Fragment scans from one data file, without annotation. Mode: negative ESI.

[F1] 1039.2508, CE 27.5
Intense (50-100%) at m/z 285.0407.
Faint (0-15%) at m/z 93.0347 133.0297 449.1456 286.0438 151.0039 173.0458 191.0563 175.0404 199.0407 467.1555 96.9603.

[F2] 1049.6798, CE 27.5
Intense (50-100%) at m/z 255.2330 480.3095.
Moderate (15-50%) at m/z 78.9591.
Faint (0-15%) at m/z 224.0695 481.3129 256.2364 554.3468 152.9959 168.0433 242.0802.

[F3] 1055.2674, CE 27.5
Intense (50-100%) at m/z 285.0406.
Moderate (15-50%) at m/z 299.0563 284.0330 447.0933.
Faint (0-15%) at m/z 607.1675 133.0296 151.0038 286.0441 175.0401 199.0403 191.0560.

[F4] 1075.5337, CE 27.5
Intense (50-100%) at m/z 209.1185.
Faint (0-15%) at m/z 227.1291 253.0932 83.0503 357.1924 101.0245 163.1131 210.1219 315.1817 445.2084 113.0247.

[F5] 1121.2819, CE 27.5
Intense (50-100%) at m/z 96.9602.
Moderate (15-50%) at m/z 513.1073 95.9524 275.0233 195.0663.
Faint (0-15%) at m/z 79.9574 180.0429 80.9652 179.0351 303.0183 165.0194 194.0585 209.0821 161.0246 207.0664 223.0614 514.1100 192.0430 176.0479 177.0195.

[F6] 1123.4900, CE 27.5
Intense (50-100%) at m/z 481.2575 245.0432 152.9960 78.9591.
Moderate (15-50%) at m/z 253.2174 1123.4902 171.0065.
Faint (0-15%) at m/z 482.2621 96.9697 227.0323 80.9653.

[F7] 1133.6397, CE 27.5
Intense (50-100%) at m/z 455.1349 248.0844 249.0918 220.0894.
Moderate (15-50%) at m/z 411.1451.
Faint (0-15%) at m/z 219.0816 456.1385 247.0767 250.0955 221.0930 677.4981.

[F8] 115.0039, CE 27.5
Intense (50-100%) at m/z 71.0139.
Faint (0-15%) at m/z 115.0037 71.2277 58.3062 71.2244 81.6171 73.2592 108.4031 56.8170 59.9440 62.1320.

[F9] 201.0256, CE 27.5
Intense (50-100%) at m/z 59.0138.
Faint (0-15%) at m/z 201.0255 157.0358 159.0147.

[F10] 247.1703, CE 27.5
Intense (50-100%) at m/z 247.1704.
Faint (0-15%) at m/z 220.1703 184.0018 231.1392.

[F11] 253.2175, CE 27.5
Intense (50-100%) at m/z 253.2166 59.0137.
Moderate (15-50%) at m/z 71.3732 71.3765 191.2246 87.6181.

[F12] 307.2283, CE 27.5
Intense (50-100%) at m/z 307.2279.
Faint (0-15%) at m/z 71.0792 245.9230.

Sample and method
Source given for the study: Juncus setchuensis
Instrument: Q Exactive
Project: Reference metabolome of Juncus setchuensis, several tissues, redundant spectra removed
